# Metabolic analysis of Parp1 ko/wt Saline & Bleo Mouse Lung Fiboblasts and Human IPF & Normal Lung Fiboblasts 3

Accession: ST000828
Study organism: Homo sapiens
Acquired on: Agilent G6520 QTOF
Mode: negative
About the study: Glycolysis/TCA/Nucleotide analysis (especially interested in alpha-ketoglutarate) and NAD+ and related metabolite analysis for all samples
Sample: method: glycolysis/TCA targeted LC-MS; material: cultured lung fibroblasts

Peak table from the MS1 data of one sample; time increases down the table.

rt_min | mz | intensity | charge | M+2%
20.43 | 360.968 | 9.2e2 | - | -
20.43 | 347.040 | 7.5e2 | - | -
20.44 | 248.042 | 1.4e3 | - | -
20.44 | 192.902 | 1.4e3 | - | -
20.44 | 110.898 | 1.1e3 | - | -
20.44 | 142.019 | 7.4e2 | - | -
20.46 | 462.065 | 2.1e3 | 1 | -
20.46 | 206.867 | 7.7e2 | - | -
20.48 | 330.903 | 8.2e2 | - | -
20.48 | 292.895 | 7.4e2 | - | -
20.51 | 234.924 | 7.1e2 | - | -
20.53 | 882.020 | 7.4e2 | - | -
20.53 | 259.021 | 7.1e2 | - | -
20.54 | 270.877 | 1.3e3 | - | -
20.58 | 194.948 | 9.1e2 | - | -
20.59 | 188.902 | 8.8e2 | - | -
20.61 | 248.882 | 1.4e3 | - | -
20.61 | 285.100 | 1.3e3 | - | -
20.61 | 170.910 | 1.1e3 | - | -
20.64 | 176.044 | 1.1e3 | - | -
20.64 | 330.900 | 1.0e3 | - | -
20.64 | 233.922 | 9.7e2 | - | -
20.66 | 284.266 | 1.1e3 | - | -
20.68 | 229.010 | 1.2e3 | - | -
20.68 | 306.853 | 1.0e3 | - | -
20.68 | 171.101 | 8.7e2 | - | -
20.68 | 156.945 | 8.5e2 | - | -
20.68 | 116.929 | 7.3e2 | - | -
20.71 | 128.034 | 1.4e3 | - | -
20.71 | 176.982 | 1.4e3 | - | -
20.71 | 235.179 | 7.5e2 | - | -
20.73 | 248.883 | 1.4e3 | - | -
20.74 | 984.002 | 1.3e3 | - | -
20.74 | 442.015 | 9.6e2 | - | -
20.76 | 896.015 | 2.4e3 | 1 | -
20.76 | 691.974 | 2.3e3 | - | -
20.76 | 261.056 | 2.1e3 | - | -
20.76 | 605.996 | 2.0e3 | - | -
20.76 | 807.988 | 1.8e3 | - | -
20.76 | 827.986 | 1.8e3 | 1 | -
20.76 | 967.998 | 1.4e3 | - | -
20.76 | 856.979 | 1.0e3 | - | -
20.76 | 978.974 | 1.0e3 | - | -
20.76 | 940.005 | 1.0e3 | - | -
20.76 | 284.268 | 9.7e2 | - | -
20.78 | 270.880 | 1.2e3 | - | -
20.79 | 1176.233 | 2.0e3 | 1 | -
20.79 | 959.987 | 1.8e3 | - | -
20.79 | 116.969 | 1.6e3 | - | -
20.79 | 305.022 | 1.5e3 | - | -
20.79 | 581.955 | 1.0e3 | - | -
20.79 | 223.020 | 9.2e2 | - | -
20.79 | 281.249 | 8.6e2 | - | -
20.79 | 121.031 | 7.2e2 | - | -
20.79 | 1080.004 | 6.9e2 | - | -
20.81 | 1062.017 | 2.8e3 | 1 | -
20.81 | 1031.014 | 1.5e3 | 1 | -
20.81 | 241.217 | 1.5e3 | - | -
20.81 | 857.974 | 1.3e3 | - | -
20.81 | 1005.961 | 9.9e2 | - | -
20.81 | 284.265 | 8.8e2 | - | -
20.81 | 171.135 | 8.4e2 | - | -
20.83 | 292.894 | 1.0e3 | - | -
20.83 | 259.020 | 7.5e2 | - | -
20.84 | 193.051 | 1.1e3 | - | -
20.84 | 188.901 | 7.3e2 | - | -
20.89 | 288.908 | 1.5e3 | - | -
20.89 | 310.898 | 9.3e2 | - | -
20.93 | 382.550 | 1.4e3 | - | -
20.93 | 286.838 | 7.7e2 | - | -
20.93 | 230.854 | 7.4e2 | - | -
20.93 | 194.903 | 7.4e2 | - | -
20.96 | 94.924 | 8.6e2 | - | -
20.96 | 227.202 | 7.9e2 | - | -
20.98 | 284.844 | 9.3e2 | - | -
20.99 | 210.920 | 2.8e3 | - | -
21.01 | 248.882 | 1.3e3 | - | -
21.01 | 984.014 | 1.1e3 | - | -
21.01 | 250.977 | 8.4e2 | - | -
21.04 | 143.106 | 9.2e2 | - | -
21.06 | 426.020 | 1.5e3 | - | -
21.08 | 114.925 | 1.3e3 | - | -
21.08 | 982.271 | 9.9e2 | - | -
21.11 | 210.923 | 3.0e3 | - | -
21.13 | 192.901 | 1.4e3 | - | -
21.13 | 176.043 | 8.7e2 | - | -
21.14 | 959.979 | 1.6e3 | - | -
21.14 | 382.545 | 8.0e2 | - | -
21.18 | 193.051 | 1.1e3 | - | -
21.18 | 292.892 | 1.1e3 | - | -
21.18 | 364.889 | 8.6e2 | - | -
21.18 | 470.254 | 8.0e2 | - | -
21.19 | 288.907 | 1.4e3 | - | -
21.19 | 263.051 | 7.5e2 | - | -
21.23 | 155.946 | 1.1e3 | - | -
21.23 | 281.247 | 8.7e2 | - | -
21.23 | 330.905 | 8.5e2 | - | -
21.24 | 112.895 | 9.0e2 | - | -
21.26 | 308.852 | 7.5e2 | - | -
21.26 | 135.031 | 7.0e2 | - | -
21.28 | 270.879 | 1.2e3 | - | -
21.29 | 108.901 | 1.7e3 | - | -
21.29 | 344.807 | 7.6e2 | - | -
21.33 | 288.909 | 1.3e3 | - | -
21.33 | 327.012 | 9.0e2 | - | -
21.33 | 345.087 | 8.1e2 | - | -
21.34 | 984.007 | 1.1e3 | - | -
21.34 | 306.854 | 9.9e2 | - | -
21.34 | 194.905 | 9.2e2 | - | -
21.36 | 248.885 | 1.2e3 | - | -
21.38 | 136.891 | 1.3e3 | - | -
21.38 | 263.049 | 7.8e2 | - | -
21.39 | 171.101 | 8.1e2 | - | -
21.44 | 241.215 | 1.1e3 | - | -
21.44 | 1034.990 | 8.6e2 | - | -
21.46 | 194.902 | 7.9e2 | - | -
21.46 | 286.839 | 7.1e2 | - | -
21.49 | 132.938 | 1.8e3 | - | -
21.51 | 234.920 | 1.2e3 | - | -
21.51 | 176.045 | 1.0e3 | - | -
21.53 | 170.908 | 8.7e2 | - | -
21.56 | 270.932 | 1.6e3 | - | -
21.58 | 248.042 | 1.2e3 | - | -
21.58 | 339.030 | 9.9e2 | - | -
21.58 | 286.843 | 8.3e2 | - | -
21.58 | 129.090 | 7.5e2 | - | -
21.59 | 250.977 | 7.8e2 | - | -
21.61 | 325.017 | 2.0e3 | - | -
21.64 | 136.892 | 9.1e2 | - | -
21.66 | 554.060 | 1.4e3 | 1 | -
21.66 | 536.077 | 9.8e2 | - | -
21.66 | 573.038 | 7.1e2 | - | -
21.68 | 535.080 | 2.3e3 | 2 | -
21.68 | 116.927 | 7.7e2 | - | -
21.69 | 192.958 | 1.8e3 | - | -
21.69 | 248.882 | 1.2e3 | - | -
21.71 | 119.135 | 1.0e3 | - | -
21.71 | 241.217 | 8.9e2 | - | -
21.74 | 284.844 | 8.3e2 | - | -
21.76 | 306.075 | 1.8e3 | - | -
21.76 | 755.981 | 8.5e2 | - | -
21.76 | 364.889 | 7.7e2 | - | -
21.78 | 248.884 | 1.2e3 | - | -
21.78 | 193.052 | 1.1e3 | - | -
21.79 | 192.901 | 1.3e3 | - | -
21.79 | 284.266 | 9.1e2 | - | -
21.79 | 558.058 | 7.3e2 | - | -
21.81 | 114.924 | 7.0e2 | - | -
21.83 | 1005.969 | 7.2e2 | - | -
21.86 | 281.244 | 8.8e2 | - | -
21.89 | 330.904 | 1.1e3 | - | -
21.89 | 209.933 | 7.6e2 | - | -
21.91 | 248.971 | 1.6e3 | - | -
21.91 | 194.904 | 1.1e3 | - | -
21.91 | 121.030 | 8.0e2 | - | -
21.93 | 136.890 | 1.3e3 | - | -
21.93 | 983.998 | 9.9e2 | - | -
21.93 | 263.049 | 8.1e2 | - | -
21.98 | 288.908 | 1.5e3 | - | -
21.98 | 325.017 | 1.5e3 | - | -
21.98 | 310.894 | 8.5e2 | - | -
21.98 | 327.014 | 7.2e2 | - | -
21.99 | 281.247 | 8.2e2 | - | -
22.03 | 155.946 | 1.3e3 | - | -
22.04 | 261.058 | 1.9e3 | - | -
22.06 | 505.987 | 1.2e3 | - | -
22.06 | 170.907 | 8.3e2 | - | -
22.06 | 263.052 | 7.8e2 | - | -
22.09 | 227.200 | 8.6e2 | - | -
22.11 | 256.236 | 1.5e3 | - | -
22.11 | 208.069 | 7.2e2 | - | -
22.14 | 229.011 | 8.7e2 | - | -
22.14 | 152.938 | 8.1e2 | - | -
22.18 | 176.983 | 1.2e3 | - | -
22.18 | 241.216 | 9.8e2 | - | -
22.18 | 306.853 | 9.3e2 | - | -
22.18 | 284.267 | 8.0e2 | - | -
22.19 | 959.988 | 1.5e3 | - | -
22.21 | 558.063 | 8.1e2 | - | -
22.23 | 258.921 | 1.2e3 | - | -
22.23 | 119.135 | 1.1e3 | - | -
22.26 | 345.087 | 7.0e2 | - | -
22.28 | 246.888 | 1.9e3 | - | -
22.29 | 116.968 | 1.1e3 | - | -
22.29 | 581.956 | 7.1e2 | - | -
22.31 | 330.908 | 1.4e3 | - | -
22.31 | 984.005 | 1.1e3 | - | -
22.31 | 170.907 | 9.4e2 | - | -
22.33 | 176.044 | 1.1e3 | - | -
22.34 | 248.882 | 1.3e3 | - | -
22.34 | 171.103 | 7.8e2 | - | -
22.36 | 310.899 | 8.6e2 | - | -
22.38 | 270.878 | 1.2e3 | - | -
22.38 | 248.044 | 1.2e3 | - | -
22.38 | 152.939 | 1.0e3 | - | -
22.39 | 156.945 | 1.0e3 | - | -
22.43 | 288.907 | 1.3e3 | - | -
22.46 | 194.906 | 1.1e3 | - | -
22.46 | 259.022 | 7.9e2 | - | -
22.48 | 292.890 | 1.3e3 | - | -
